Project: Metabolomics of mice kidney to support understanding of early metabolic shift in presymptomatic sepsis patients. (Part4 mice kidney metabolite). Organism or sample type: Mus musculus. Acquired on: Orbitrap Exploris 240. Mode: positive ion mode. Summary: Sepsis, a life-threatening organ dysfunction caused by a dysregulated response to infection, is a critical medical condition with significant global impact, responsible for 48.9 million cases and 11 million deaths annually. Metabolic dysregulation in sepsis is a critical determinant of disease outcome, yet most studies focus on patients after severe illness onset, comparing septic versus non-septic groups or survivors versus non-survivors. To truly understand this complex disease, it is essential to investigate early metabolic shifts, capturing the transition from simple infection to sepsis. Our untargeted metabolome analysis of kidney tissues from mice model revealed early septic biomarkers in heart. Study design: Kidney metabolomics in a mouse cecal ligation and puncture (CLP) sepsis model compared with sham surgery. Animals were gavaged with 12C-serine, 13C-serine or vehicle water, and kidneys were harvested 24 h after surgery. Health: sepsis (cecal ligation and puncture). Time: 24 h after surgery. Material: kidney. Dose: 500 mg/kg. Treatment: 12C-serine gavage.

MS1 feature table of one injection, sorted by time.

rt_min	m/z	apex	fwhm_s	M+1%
6.48	267.168	1.6e6	3	-
6.48	784.083	1.6e6	3	158
6.48	460.239	1.3e6	3	-
6.48	588.565	1.3e6	3	45
6.48	86.096	1.1e6	3	-
6.48	249.127	1.1e6	3	-
6.48	588.315	1.1e6	3	82
6.48	298.116	1.1e6	3	-
6.48	587.346	1.0e6	5	55
6.48	371.228	8.4e5	3	-
6.48	649.869	8.0e5	3	-
6.48	595.664	8.0e5	3	87
6.48	676.682	7.0e5	3	105
6.48	695.871	6.9e5	3	73
6.48	359.229	6.7e5	3	-
6.48	474.293	6.3e5	3	-
6.48	373.147	4.8e5	16	-
6.48	678.611	4.6e5	3	-
6.48	727.885	3.0e5	5	-
6.48	573.329	2.5e5	3	-
6.49	420.005	2.1e6	3	54
6.49	430.262	8.7e5	3	45
6.49	117.070	6.2e5	5	-
6.49	611.802	5.5e5	3	62
6.49	841.422	5.0e5	3	134
6.49	839.505	4.4e5	3	-
6.49	205.083	3.7e5	3	-
6.49	604.653	3.3e5	3	-
6.49	616.000	3.0e5	3	-
6.49	377.185	2.8e5	3	-
6.49	575.806	2.7e5	4	-
6.50	420.256	1.8e6	3	-
6.50	683.855	1.3e6	3	78
6.50	285.124	1.0e6	3	-
6.50	212.092	9.1e5	3	-
6.50	646.320	8.3e5	3	43
6.50	373.281	7.8e5	3	-
6.50	430.244	7.2e5	3	28
6.50	543.812	6.8e5	2	-
6.50	308.161	6.7e5	3	-
6.50	515.282	6.4e5	4	-
6.50	781.150	5.9e5	3	135
6.50	569.377	3.9e5	4	-
6.52	492.817	2.1e6	3	58
6.52	616.331	1.1e6	3	55
6.52	309.145	8.7e5	3	-
6.52	822.775	7.9e5	3	144
6.52	584.310	6.4e5	3	76
6.52	317.147	6.0e5	4	-
6.52	660.356	4.1e5	4	88
6.52	200.128	3.4e5	3	-
6.52	666.431	3.1e5	3	-
6.52	726.761	3.0e5	4	175
6.52	347.707	2.9e5	3	-
6.53	387.260	2.1e6	5	-
6.53	636.358	1.7e6	3	93
6.53	533.349	1.4e6	3	54
6.53	497.620	1.3e6	3	69
6.53	745.926	1.2e6	3	93
6.53	670.425	1.1e6	2	-
6.53	526.961	9.5e5	3	90
6.53	401.287	9.5e5	3	-
6.53	316.212	9.1e5	3	-
6.53	166.086	8.6e5	3	-
6.53	288.192	8.3e5	3	-
6.53	72.081	7.9e5	3	-
6.53	409.724	7.8e5	3	-
6.53	587.683	7.8e5	4	-
6.53	603.001	7.6e5	3	104
6.53	335.716	7.6e5	3	-
6.53	477.770	6.1e5	3	-
6.53	174.149	5.0e5	3	-
6.53	376.143	4.8e5	3	-
6.53	130.086	4.0e5	3	-
6.53	414.248	3.9e5	3	-
6.53	811.908	3.9e5	3	-
6.53	864.185	3.5e5	3	-
6.53	789.935	3.4e5	5	-
6.53	185.128	3.3e5	5	-
6.53	588.019	2.9e5	3	-
6.53	576.307	2.6e5	4	-
6.53	798.946	2.6e5	3	124
6.53	846.429	2.5e5	5	-
6.54	386.719	2.3e6	3	40
6.54	657.431	1.8e6	3	-
6.54	297.127	1.5e6	3	-
6.54	491.250	1.4e6	3	-
6.54	601.288	1.3e6	3	57
6.54	534.296	1.2e6	3	62
6.54	586.300	9.8e5	3	-
6.54	578.953	7.9e5	3	72
6.54	673.358	7.4e5	3	79
6.54	360.214	6.9e5	3	-
6.54	366.202	6.7e5	4	-
6.54	486.256	6.3e5	3	-
6.54	328.708	6.3e5	3	-
6.54	484.276	5.8e5	3	-
6.54	477.519	5.3e5	3	61
6.54	508.238	4.8e5	3	-
6.54	656.409	4.5e5	3	-
